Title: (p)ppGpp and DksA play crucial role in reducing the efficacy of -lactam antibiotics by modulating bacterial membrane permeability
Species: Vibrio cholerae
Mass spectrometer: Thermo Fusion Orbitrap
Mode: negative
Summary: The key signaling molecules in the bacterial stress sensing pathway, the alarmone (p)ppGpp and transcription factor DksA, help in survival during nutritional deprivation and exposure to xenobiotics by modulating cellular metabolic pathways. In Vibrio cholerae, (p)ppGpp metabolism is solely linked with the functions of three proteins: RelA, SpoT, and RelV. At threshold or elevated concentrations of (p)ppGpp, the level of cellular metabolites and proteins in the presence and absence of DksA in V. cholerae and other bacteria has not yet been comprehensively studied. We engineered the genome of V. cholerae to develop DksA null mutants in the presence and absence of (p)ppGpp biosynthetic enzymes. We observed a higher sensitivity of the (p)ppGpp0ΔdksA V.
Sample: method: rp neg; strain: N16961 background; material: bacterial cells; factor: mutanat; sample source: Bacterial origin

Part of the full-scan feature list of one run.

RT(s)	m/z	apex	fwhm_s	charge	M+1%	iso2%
496	147.9628	1.4e4	261	-	-	-
496	302.9912	1.1e4	39	-	-	-
496	283.0213	9.1e3	30	-	-	-
496	412.8990	8.8e3	122	-	-	-
496	236.9993	6.9e3	66	-	-	-
496	656.8857	6.0e3	27	-	-	-
496	224.9793	5.8e3	14	-	-	-
496	102.9486	4.9e3	12	-	-	-
497	327.9213	2.3e4	153	-	-	-
497	213.0155	9.5e3	48	-	-	-
497	468.8971	6.0e3	25	-	-	-
497	424.9116	4.8e3	14	-	-	-
499	305.0231	3.7e4	71	-	-	-
499	514.8934	2.5e4	114	-	-	-
499	142.9924	7.0e3	87	-	-	-
499	103.9763	6.5e3	48	-	-	-
499	159.1025	5.5e3	20	-	-	-
501	309.9969	2.9e4	25	-	-	-
501	170.9874	1.4e4	67	-	-	-
501	207.0050	1.4e4	76	-	-	-
501	301.0120	1.4e4	78	-	-	-
501	325.9883	1.1e4	23	-	-	-
501	181.9174	1.1e4	191	-	-	-
501	225.0156	8.1e3	32	-	-	-
501	185.0031	5.6e3	23	-	-	-
503	190.9937	2.2e4	41	-	-	-
503	243.1239	1.6e4	12	-	-	-
503	261.0167	1.4e4	20	-	-	-
503	291.9864	9.5e3	18	-	-	-
503	277.0085	9.4e3	32	-	-	-
503	321.9969	8.2e3	20	-	-	-
503	324.0125	7.8e3	44	-	-	-
503	444.8913	7.6e3	48	-	-	-
503	307.0223	5.7e3	14	-	-	-
504	209.0043	4.0e4	37	-	-	-
504	224.9957	3.9e4	41	-	-	-
504	206.9887	3.9e4	16	-	-	-
504	304.9868	3.1e4	55	-	-	-
504	293.0068	2.6e4	25	-	-	-
504	204.9894	2.6e4	30	-	-	-
504	463.8962	1.8e4	144	-	-	-
504	310.0016	1.6e4	30	-	-	-
504	282.9779	1.3e4	16	-	-	-
504	422.9912	9.2e3	21	-	-	-
504	387.1147	7.6e3	89	-	-	-
504	395.0350	6.8e3	32	-	-	-
504	419.0164	6.3e3	21	-	-	-
506	839.8995	3.3e4	5	-	-	-
506	164.9272	3.0e4	293	-	-	-
506	268.9851	2.9e4	34	-	-	-
506	208.9843	2.4e4	25	-	-	-
506	367.0037	2.1e4	60	-	-	-
506	205.0094	1.5e4	66	-	-	-
506	90.9955	1.1e4	37	-	-	-
506	281.0057	8.7e3	46	-	-	-
506	262.9954	8.2e3	9	-	-	-
506	303.0276	7.4e3	20	-	-	-
506	437.0070	7.2e3	30	-	-	-
506	239.0113	6.8e3	39	-	-	-
506	217.0094	6.7e3	14	-	-	-
506	521.8550	6.4e3	89	-	-	-
506	315.8777	6.2e3	28	-	-	-
506	476.8745	5.8e3	60	-	-	-
508	333.0183	2.2e4	69	-	-	-
508	354.0030	1.3e4	16	-	-	-
508	317.0069	1.2e4	90	-	-	-
508	154.9924	9.5e3	44	-	-	-
508	288.9367	9.0e3	75	-	-	-
508	367.9068	6.9e3	87	-	-	-
510	319.0026	2.8e4	73	-	-	-
510	250.9950	2.4e4	76	-	-	-
510	272.9805	1.5e4	18	-	-	-
510	337.0132	1.0e4	27	-	-	-
510	248.9993	8.7e3	28	-	-	-
510	329.0069	8.3e3	41	-	-	-
510	640.8399	6.2e3	20	-	-	-
511	255.0263	2.0e4	57	-	-	-
511	319.0387	1.9e4	59	-	-	-
511	352.9880	1.3e4	48	-	-	-
511	360.2394	1.2e4	11	-	-	-
511	440.8893	9.8e3	43	-	-	-
511	459.0112	6.9e3	12	-	-	-
511	146.9828	6.9e3	27	-	-	-
511	118.9923	6.1e3	20	-	-	-
513	274.9962	2.8e4	34	-	-	-
513	469.9131	2.7e4	114	-	-	-
513	307.0026	2.3e4	43	-	-	-
513	350.9284	2.0e4	165	-	-	-
513	186.9988	1.6e4	66	-	-	-
513	385.8800	1.0e4	87	-	-	-
513	309.0147	1.0e4	32	-	-	-
513	346.9975	1.0e4	34	-	-	-
513	315.0276	9.8e3	60	-	-	-
513	432.8655	8.0e3	9	-	-	-
513	554.8909	7.2e3	69	-	-	-
515	306.9824	3.4e4	9	-	-	-
515	259.9339	3.4e4	195	-	-	-
515	257.0019	2.2e4	46	-	-	-
515	447.1300	2.0e4	7	-	-	-
515	543.2133	1.9e4	91	-	-	-
515	368.8898	1.8e4	115	-	-	-
515	379.9312	1.6e4	103	-	-	-
515	418.9159	1.5e4	117	-	-	-
515	371.9934	1.2e4	34	-	-	-
515	254.9899	1.1e4	80	-	-	-
515	379.0038	1.0e4	48	-	-	-
515	462.8790	8.9e3	67	-	-	-
515	170.8708	8.7e3	124	-	-	-
515	595.8596	8.2e3	51	-	-	-
515	453.8676	8.1e3	87	-	-	-
517	351.0088	3.8e4	55	-	-	-
517	336.9932	3.5e4	60	-	-	-
517	300.9914	3.3e4	30	-	-	-
517	582.8810	1.7e4	99	-	-	-
517	174.9987	1.7e4	25	-	-	-
517	243.0062	1.5e4	57	-	-	-
517	531.8837	1.4e4	131	-	-	-
517	650.8685	1.1e4	62	-	-	-
517	257.9191	9.7e3	50	-	-	-
517	347.0338	8.5e3	34	-	-	-
517	248.9793	7.9e3	18	-	-	-
517	204.9246	7.9e3	78	-	-	-
519	260.9967	2.8e4	37	-	-	-
519	236.9957	2.2e4	50	-	-	-
519	391.8969	2.1e4	94	-	-	-
519	325.0134	1.6e4	28	-	-	-
519	253.0106	1.6e4	64	-	-	-
519	311.9438	1.3e4	103	-	-	-
519	239.0927	8.0e3	7	-	-	-
519	508.8767	7.4e3	53	-	-	-
519	432.9949	5.8e3	16	-	-	-
520	223.0000	3.8e4	53	-	-	-
520	159.1026	3.7e4	7	-	-	-
520	232.9855	3.6e4	12	-	-	-
520	395.9088	2.6e4	184	-	-	-
520	152.0352	2.3e4	12	-	-	-
520	255.9220	2.1e4	147	-	-	-
520	278.9910	2.0e4	12	-	-	-
520	265.0109	1.6e4	39	-	-	-
520	321.0183	1.6e4	57	-	-	-
520	159.9792	1.6e4	169	-	-	-
520	195.0050	1.3e4	16	-	-	-
520	357.9946	9.7e3	37	-	-	-
520	219.0051	8.7e3	57	-	-	-
520	155.0097	7.5e3	14	-	-	-
522	339.0089	3.1e4	50	-	-	-
522	242.9862	3.0e4	30	-	-	-
522	263.0121	1.8e4	21	-	-	-
522	365.0245	1.7e4	57	-	-	-
522	233.0044	1.3e4	52	-	-	-
522	328.9038	1.1e4	62	-	-	-
522	343.9789	1.0e4	25	-	-	-
522	386.0091	9.8e3	34	-	-	-
522	345.0182	9.4e3	34	-	-	-
522	313.0121	9.2e3	53	-	-	-
522	301.0482	9.2e3	43	-	-	-
524	369.0356	3.1e4	50	-	-	-
524	286.9762	3.0e4	20	-	-	-
524	294.9988	2.4e4	18	-	-	-
524	267.0063	2.3e4	59	-	-	-
524	327.0053	1.9e4	37	-	-	-
524	413.0257	1.3e4	57	-	-	-
524	284.9805	9.8e3	59	-	-	-
524	454.9974	7.5e3	16	-	-	-
526	289.0080	3.3e4	57	-	-	-
526	311.0133	2.8e4	23	-	-	-
526	252.9907	2.6e4	57	-	-	-
526	442.8941	2.4e4	92	-	-	-
526	537.9006	1.8e4	115	-	-	-
526	202.9937	1.8e4	66	-	-	-
526	342.0024	1.3e4	14	-	-	-
526	91.0137	1.2e4	30	-	-	-
526	212.9982	8.4e3	28	-	-	-
527	288.9918	4.0e4	46	-	-	-
527	121.9439	3.9e4	172	-	-	-
527	292.9870	3.2e4	32	-	-	-
527	218.9887	2.4e4	37	-	-	-
527	94.9249	1.0e4	85	-	-	-
527	90.9950	9.3e3	16	-	-	-
529	327.9875	3.6e4	12	-	-	-
529	383.0151	3.0e4	60	-	-	-
529	215.9218	2.8e4	114	-	-	-
529	269.0020	2.3e4	62	-	-	-
529	481.0118	2.3e4	94	-	-	-
529	270.9812	1.6e4	34	-	-	-
529	298.9966	1.5e4	46	-	-	-
529	300.9024	1.4e4	133	-	-	-
529	200.9980	1.3e4	51	-	-	-
529	269.0219	1.3e4	32	-	-	-
529	605.8883	1.2e4	87	-	-	-
529	527.8718	1.2e4	80	-	-	-
529	275.0123	1.0e4	28	-	-	-
529	300.9686	9.8e3	9	-	-	-
531	212.9956	3.5e4	9	-	-	-
531	446.9060	3.3e4	128	-	-	-
531	303.0074	3.1e4	68	-	-	-
531	401.0417	2.2e4	43	-	-	-
531	243.9563	1.7e4	172	-	-	-
531	224.9793	1.6e4	12	-	-	-
531	351.0450	1.5e4	48	-	-	-
